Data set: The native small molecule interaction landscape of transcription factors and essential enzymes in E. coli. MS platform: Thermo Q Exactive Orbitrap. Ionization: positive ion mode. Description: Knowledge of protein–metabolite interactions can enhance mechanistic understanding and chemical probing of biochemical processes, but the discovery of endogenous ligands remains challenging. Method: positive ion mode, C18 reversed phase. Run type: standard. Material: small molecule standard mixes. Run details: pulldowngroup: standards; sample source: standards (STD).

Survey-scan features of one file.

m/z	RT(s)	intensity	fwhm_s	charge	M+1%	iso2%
297.131	482	5.3e4	33	-	-	-
167.143	482	5.1e4	28	-	-	-
221.190	482	4.8e4	17	-	-	-
283.226	482	4.6e4	10	-	-	-
479.483	482	4.6e4	5	-	-	-
327.178	482	4.2e4	8	-	-	-
294.957	482	4.0e4	13	-	-	-
335.219	482	3.9e4	6	-	-	-
583.597	483	6.7e4	17	-	-	-
235.133	483	5.0e4	67	-	-	-
239.201	483	4.7e4	27	-	-	-
169.122	483	4.3e4	16	-	-	-
308.900	483	4.2e4	9	-	-	-
554.562	484	2.2e5	6	1	40	-
567.555	484	1.3e5	6	-	-	-
254.247	484	1.1e5	10	-	-	-
473.345	484	5.4e4	24	-	-	-
257.151	484	4.9e4	9	-	-	-
325.272	484	4.8e4	18	-	-	-
888.983	484	4.5e4	12	-	-	-
551.503	484	4.1e4	6	-	-	-
629.192	485	1.5e5	5	-	-	-
221.084	485	5.7e4	5	-	-	-
163.148	485	4.0e4	5	-	-	-
311.220	485	3.9e4	8	-	-	-
645.579	486	1.2e5	12	1	41	-
423.130	486	6.0e4	25	-	-	-
221.154	486	5.1e4	46	-	-	-
519.439	486	5.0e4	4	-	-	-
311.257	487	5.4e4	41	-	-	-
651.631	488	5.6e4	7	-	-	-
253.104	488	4.7e4	16	-	-	-
428.381	489	1.2e5	81	-	-	-
683.349	489	1.1e5	6	-	-	-
327.326	489	1.1e5	7	-	-	-
659.288	489	6.1e4	85	-	-	-
737.574	489	5.9e4	9	-	-	-
191.179	489	4.2e4	20	-	-	-
291.194	490	4.7e4	36	-	-	-
264.873	490	4.1e4	17	-	-	-
341.267	491	5.0e4	12	-	-	-
309.241	491	4.9e4	6	-	-	-
253.180	491	4.9e4	29	-	-	-
251.164	491	4.6e4	31	-	-	-
467.875	491	4.1e4	7	-	-	-
551.552	493	7.3e4	53	-	-	-
250.188	493	4.4e4	9	-	-	-
710.285	494	1.9e5	7	-	-	-
441.267	494	8.8e4	9	-	-	-
211.133	494	7.2e4	118	-	-	-
732.617	494	6.4e4	16	-	-	-
875.871	494	6.0e4	5	-	-	-
780.634	495	3.2e5	93	-	-	-
551.325	495	2.2e5	8	-	-	-
748.540	495	1.7e5	6	1	68	-
794.650	495	1.4e5	64	-	-	-
885.787	495	7.9e4	54	-	-	-
755.622	495	7.1e4	98	-	-	-
303.309	495	5.4e4	25	-	-	-
337.272	495	5.2e4	18	-	-	-
291.273	495	4.9e4	23	-	-	-
383.140	496	3.3e5	5	-	-	-
439.203	496	2.8e5	5	-	-	-
677.466	496	2.4e5	6	-	-	-
767.375	496	1.9e5	7	-	-	-
804.379	496	1.8e5	6	1	61	-
251.046	496	1.7e5	5	-	-	-
753.420	496	1.4e5	6	-	-	-
803.445	496	1.4e5	6	-	-	-
701.410	496	1.3e5	12	-	-	-
669.460	496	1.2e5	6	-	-	-
670.411	496	1.2e5	7	-	-	-
535.520	496	1.1e5	10	-	-	-
753.349	496	1.0e5	6	-	-	-
547.490	496	1.0e5	61	-	-	-
768.634	496	1.0e5	32	-	-	-
762.558	496	9.5e4	4	-	-	-
762.382	496	9.4e4	4	-	-	-
607.614	496	9.3e4	11	-	-	-
659.595	496	9.1e4	11	-	-	-
527.435	496	7.6e4	46	-	-	-
281.266	496	7.2e4	82	-	-	-
776.423	496	7.0e4	4	-	-	-
551.504	496	7.0e4	9	-	-	-
512.503	496	6.5e4	17	-	-	-
155.107	496	6.0e4	33	-	-	-
661.576	496	6.0e4	6	-	-	-
334.170	496	5.9e4	26	-	-	-
337.255	496	5.6e4	9	-	-	-
367.209	496	4.9e4	18	-	-	-
323.183	496	4.5e4	17	-	-	-
741.464	497	1.5e5	5	-	-	-
655.648	497	7.5e4	64	-	-	-
728.604	497	6.5e4	115	-	-	-
637.587	497	6.4e4	12	-	-	-
323.146	497	6.0e4	21	-	-	-
734.648	497	5.0e4	12	-	-	-
265.105	498	5.3e4	41	-	-	-
262.237	498	4.9e4	15	-	-	-
546.488	499	2.6e5	63	-	-	-
754.619	499	1.4e5	86	-	-	-
346.348	499	8.7e4	96	-	-	-
307.224	499	6.8e4	17	-	-	-
341.323	499	6.7e4	90	-	-	-
545.501	500	2.3e5	8	1	31	-
795.654	500	6.9e4	45	-	-	-
363.178	500	6.7e4	115	-	-	-
167.070	501	5.5e4	52	-	-	-
408.189	501	5.5e4	38	-	-	-
267.231	501	4.9e4	25	-	-	-
351.305	502	2.2e5	8	-	-	-
158.964	502	1.5e5	14	-	-	-
362.926	502	1.5e5	18	-	-	-
211.133	502	6.6e4	58	-	-	-
225.149	502	6.3e4	64	-	-	-
181.159	502	5.6e4	59	-	-	-
353.286	502	5.6e4	12	-	-	-
335.219	502	4.9e4	16	-	-	-
317.159	502	4.9e4	9	-	-	-
681.445	503	1.9e5	14	1	59	-
423.328	503	4.5e4	8	-	-	-
369.352	504	6.0e4	60	-	-	-
283.115	504	5.5e4	44	-	-	-
299.258	504	4.5e4	7	-	-	-
563.576	505	9.7e4	14	-	-	-
459.303	505	4.6e4	16	-	-	-
372.347	505	4.6e4	8	-	-	-
758.222	507	2.3e5	7	1	75	57
647.261	507	4.9e4	13	-	-	-
285.278	507	4.5e4	14	-	-	-
819.559	508	8.3e4	6	-	-	-
227.127	508	5.5e4	42	-	-	-
429.373	508	5.4e4	11	-	-	-
339.345	508	5.2e4	37	-	-	-
251.163	508	4.8e4	7	-	-	-
287.276	508	4.6e4	5	-	-	-
245.078	508	4.4e4	8	-	-	-
484.472	509	8.8e4	23	-	-	-
814.604	509	8.0e4	11	-	-	-
624.623	509	4.6e4	7	-	-	-
494.192	509	4.2e4	6	-	-	-
265.216	510	4.6e4	7	-	-	-
437.312	511	5.4e4	94	-	-	-
363.308	511	4.9e4	34	-	-	-
253.180	512	4.8e4	63	-	-	-
590.196	512	4.6e4	8	-	-	-
628.498	512	4.4e4	10	-	-	-
413.344	513	5.5e4	9	-	-	-
339.289	513	4.9e4	8	-	-	-
457.241	513	4.8e4	15	-	-	-
163.075	513	4.7e4	9	-	-	-
973.895	514	5.2e4	19	-	-	-
467.142	514	4.9e4	11	-	-	-
621.630	514	4.7e4	7	-	-	-
275.163	514	4.6e4	28	-	-	-
193.131	514	4.1e4	7	-	-	-
170.205	515	1.3e5	56	-	-	-
327.337	515	7.7e4	33	-	-	-
371.316	515	6.3e4	50	-	-	-
286.931	515	5.8e4	16	-	-	-
215.089	515	5.4e4	46	-	-	-
209.190	515	5.2e4	137	-	-	-
467.801	516	6.2e4	33	-	-	-
512.503	516	5.3e4	12	-	-	-
160.953	516	4.7e4	14	-	-	-
253.104	516	4.5e4	6	-	-	-
262.237	516	4.3e4	9	-	-	-
543.542	517	1.1e5	6	-	-	-
627.429	517	7.2e4	6	-	-	-
644.494	517	5.6e4	15	-	-	-
163.148	517	5.6e4	16	-	-	-
155.106	517	5.1e4	22	-	-	-
423.327	517	4.9e4	7	-	-	-
678.462	518	3.6e5	8	1	47	-
664.482	518	2.7e5	5	1	47	-
624.641	518	2.4e5	7	1	50	-
632.456	518	1.8e5	6	1	58	-
299.305	518	1.4e5	7	-	-	-
537.867	518	1.1e5	6	-	-	-
254.247	518	7.8e4	9	-	-	-
828.619	518	5.9e4	11	-	-	-
870.508	518	5.7e4	35	-	-	-
535.520	518	5.3e4	11	-	-	-
245.099	518	5.0e4	20	-	-	-
169.122	518	4.9e4	34	-	-	-
568.577	519	3.1e5	10	1	39	-
575.489	519	1.3e5	11	-	-	-
318.957	519	8.9e4	9	-	-	-
622.625	519	8.4e4	9	-	-	-
207.138	519	5.8e4	58	-	-	-
501.376	519	5.4e4	27	-	-	-
235.133	519	5.2e4	77	-	-	-
626.385	519	4.9e4	13	-	-	-
183.138	519	4.8e4	10	-	-	-
285.278	519	4.4e4	10	-	-	-
932.033	519	4.4e4	11	-	-	-
500.277	520	5.9e4	14	-	-	-
272.951	520	5.5e4	11	-	-	-
327.178	520	5.2e4	14	-	-	-
795.654	520	5.1e4	25	-	-	-
191.107	520	5.0e4	34	-	-	-
335.183	520	4.3e4	10	-	-	-
309.241	520	4.3e4	13	-	-	-
235.205	520	4.1e4	17	-	-	-
833.574	521	6.2e4	7	-	-	-
357.318	521	6.2e4	54	-	-	-
284.331	521	5.6e4	69	-	-	-
318.240	521	5.1e4	19	-	-	-
221.190	521	4.6e4	43	-	-	-
310.300	522	8.2e4	16	-	-	-
315.308	522	6.1e4	13	-	-	-
394.353	522	4.8e4	5	-	-	-
335.125	522	4.8e4	12	-	-	-
223.206	522	4.6e4	27	-	-	-
497.149	522	4.4e4	13	-	-	-
907.954	523	4.1e4	12	-	-	-
865.553	524	1.1e5	43	1	43	-
309.936	524	4.9e4	7	-	-	-
171.138	525	5.3e4	39	-	-	-
259.245	525	5.2e4	12	-	-	-
647.262	525	4.6e4	14	-	-	-
628.499	525	4.5e4	15	-	-	-
323.183	525	4.0e4	9	-	-	-
523.472	526	6.7e4	7	-	-	-
365.321	527	3.4e5	10	1	24	-
515.413	527	9.1e4	7	-	-	-
439.381	527	4.3e4	11	-	-	-
563.551	528	3.2e5	19	-	-	-
160.953	528	3.7e4	8	-	-	-
585.533	529	1.1e5	19	1	46	-
329.343	529	9.2e4	13	-	-	-
584.562	529	4.8e4	24	-	-	-
174.032	529	4.5e4	14	-	-	-
397.350	529	4.2e4	5	-	-	-
188.948	529	4.0e4	10	-	-	-
158.964	530	1.3e5	20	-	-	-
193.131	530	5.8e4	6	-	-	-
257.151	530	4.9e4	11	-	-	-
265.216	530	4.7e4	33	-	-	-
281.210	530	4.4e4	4	-	-	-
564.555	531	1.2e5	17	-	-	-
253.252	531	4.1e4	10	-	-	-
549.537	532	7.7e4	5	-	-	-
270.315	532	4.5e4	11	-	-	-
299.062	532	4.4e4	24	-	-	-
267.232	533	4.3e4	27	-	-	-
317.159	533	3.9e4	13	-	-	-
832.241	534	9.5e4	7	-	-	-
833.241	534	8.2e4	5	1	77	-
376.342	534	3.7e4	11	-	-	-
177.127	534	3.7e4	8	-	-	-
772.274	535	1.1e5	5	1	63	-
394.353	536	4.0e4	13	-	-	-
318.957	537	5.3e4	45	-	-	-
276.946	537	3.6e4	7	-	-	-
609.603	538	5.9e4	5	-	-	-
193.131	539	8.8e4	21	-	-	-
382.319	539	5.8e4	34	-	-	-
413.345	539	4.2e4	8	-	-	-
329.158	539	3.8e4	10	-	-	-
323.952	541	4.7e4	22	-	-	-
397.184	541	4.3e4	26	-	-	-
192.008	542	4.9e4	19	-	-	-
299.147	543	4.0e4	17	-	-	-
320.256	543	3.6e4	7	-	-	-
291.230	543	3.2e4	6	-	-	-
568.567	544	6.6e4	21	-	-	-
643.612	545	1.3e5	18	1	49	-
177.993	545	5.8e4	31	-	-	-
223.094	545	5.5e4	39	-	-	-
285.131	545	5.0e4	54	-	-	-
907.955	545	3.9e4	21	-	-	-
307.151	546	3.8e4	8	-	-	-
177.127	547	3.5e4	4	-	-	-
444.338	547	3.3e4	7	-	-	-
197.078	548	4.6e4	21	-	-	-
273.110	548	3.8e4	10	-	-	-
959.065	548	3.7e4	7	-	-	-
339.142	549	4.3e4	29	-	-	-
265.142	549	4.2e4	34	-	-	-
353.194	549	4.0e4	14	-	-	-
339.345	549	3.8e4	7	-	-	-
351.178	550	4.0e4	9	-	-	-
227.128	551	4.7e4	15	-	-	-
501.376	551	4.5e4	17	-	-	-
423.328	551	4.3e4	16	-	-	-
169.122	551	3.8e4	9	-	-	-
367.246	551	3.8e4	13	-	-	-
269.174	551	3.6e4	11	-	-	-
329.158	552	4.0e4	11	-	-	-
467.143	553	4.6e4	35	-	-	-
209.190	553	4.4e4	15	-	-	-
251.163	553	3.7e4	6	-	-	-
510.312	554	3.5e4	5	-	-	-
193.970	555	4.0e4	13	-	-	-
223.980	557	4.4e4	16	-	-	-
467.875	558	4.9e4	36	-	-	-
880.833	558	4.7e4	52	-	-	-
203.004	559	4.2e4	18	-	-	-
357.209	560	6.5e4	27	-	-	-
272.951	560	6.2e4	16	-	-	-
354.052	560	6.0e4	26	-	-	-
334.171	560	5.3e4	42	-	-	-
394.353	560	5.2e4	16	-	-	-
439.230	560	4.7e4	8	-	-	-
729.672	560	4.6e4	7	-	-	-
647.261	560	4.5e4	31	-	-	-
528.498	561	9.6e4	24	-	-	-
327.336	561	9.0e4	10	-	-	-
309.936	561	6.1e4	43	-	-	-
393.279	561	5.9e4	38	-	-	-
276.946	561	5.7e4	7	-	-	-
885.787	561	5.5e4	10	-	-	-
299.305	561	5.0e4	7	-	-	-
531.387	561	4.7e4	28	-	-	-
946.051	561	4.6e4	26	-	-	-
350.984	561	4.6e4	12	-	-	-
160.953	561	4.2e4	10	-	-	-
706.494	562	3.7e5	8	1	51	-
692.515	562	3.7e5	8	1	51	-
281.294	562	3.0e5	11	-	-	-
309.326	562	2.7e5	9	1	23	-
660.489	562	2.0e5	9	1	44	-
666.687	562	1.8e5	11	1	56	-
603.521	562	1.2e5	11	-	-	-
650.656	562	1.2e5	10	-	-	-
579.546	562	9.1e4	11	-	-	-
655.463	562	7.5e4	5	-	-	-
565.212	562	7.4e4	9	-	-	-
664.671	562	5.8e4	5	-	-	-
174.932	562	5.6e4	50	-	-	-
552.215	562	5.6e4	28	-	-	-
163.148	562	5.2e4	13	-	-	-
710.519	562	5.2e4	42	-	-	-
675.293	562	4.9e4	14	-	-	-
262.238	562	4.8e4	46	-	-	-
513.418	562	4.8e4	4	-	-	-
188.948	562	4.7e4	23	-	-	-
335.220	562	4.5e4	53	-	-	-
183.138	562	4.1e4	26	-	-	-
633.603	563	7.1e4	7	-	-	-
571.573	563	7.0e4	7	-	-	-
286.931	563	5.5e4	16	-	-	-
494.191	563	5.0e4	13	-	-	-
725.396	564	3.2e5	9	1	41	-
607.565	564	2.3e5	16	1	40	-
730.352	564	1.9e5	10	1	39	-
282.222	564	5.1e4	34	-	-	-
155.107	564	4.2e4	25	-	-	-
241.990	564	4.1e4	10	-	-	-
269.173	564	4.0e4	7	-	-	-
908.257	565	6.0e4	4	-	-	-
277.141	565	5.2e4	30	-	-	-
512.504	566	3.7e5	23	1	37	-
158.964	566	1.4e5	11	-	-	-
193.131	566	1.4e5	7	-	-	-
362.926	566	1.2e5	8	-	-	-
906.258	566	7.4e4	7	-	-	-
185.115	566	7.4e4	19	-	-	-
467.801	567	5.5e4	9	-	-	-
327.298	567	5.3e4	13	-	-	-
273.110	567	4.1e4	27	-	-	-
647.558	568	3.5e5	16	1	50	-
875.710	568	1.3e5	45	1	63	-
642.603	568	1.1e5	15	-	-	-
363.308	568	5.0e4	24	-	-	-
367.210	568	4.7e4	43	-	-	-
299.146	568	4.0e4	9	-	-	-
430.914	569	1.8e5	8	-	-	-
974.899	569	5.6e4	26	-	-	-
353.323	569	5.3e4	26	-	-	-
225.149	569	5.0e4	10	-	-	-
832.919	569	3.9e4	9	-	-	-
501.376	571	5.6e4	35	-	-	-
339.251	571	5.0e4	5	-	-	-
551.503	573	2.8e5	10	1	43	-
613.565	573	8.3e4	19	-	-	-
188.948	573	4.6e4	9	-	-	-
871.759	574	8.8e4	42	-	-	-
586.541	574	7.0e4	7	-	-	-
354.052	574	4.7e4	7	-	-	-
227.127	574	4.4e4	18	-	-	-
591.583	575	2.6e5	21	-	-	-
614.569	577	5.3e4	13	-	-	-
494.191	577	4.2e4	9	-	-	-
323.184	577	3.9e4	14	-	-	-
592.586	578	1.1e5	20	-	-	-
335.125	578	3.8e4	4	-	-	-
371.226	579	3.9e4	17	-	-	-
577.519	580	6.6e4	8	-	-	-
946.051	580	5.1e4	8	-	-	-
253.180	580	4.3e4	13	-	-	-
320.256	580	4.1e4	10	-	-	-
407.196	580	3.7e4	8	-	-	-
617.512	581	8.4e4	9	-	-	-
577.568	581	7.2e4	8	-	-	-
185.114	581	4.3e4	9	-	-	-
362.926	582	9.1e4	8	-	-	-
357.319	582	4.1e4	6	-	-	-
350.984	582	4.1e4	12	-	-	-
861.955	584	3.5e4	10	-	-	-
675.294	585	3.7e4	12	-	-	-
169.122	586	3.9e4	20	-	-	-
314.957	586	3.6e4	7	-	-	-
225.149	587	4.0e4	9	-	-	-
354.052	587	4.0e4	9	-	-	-
299.258	587	3.5e4	13	-	-	-
624.642	589	6.0e4	12	-	-	-
281.210	589	3.8e4	6	-	-	-
601.565	590	2.7e5	12	1	44	-
439.231	590	4.0e4	14	-	-	-
369.123	594	3.8e4	7	-	-	-
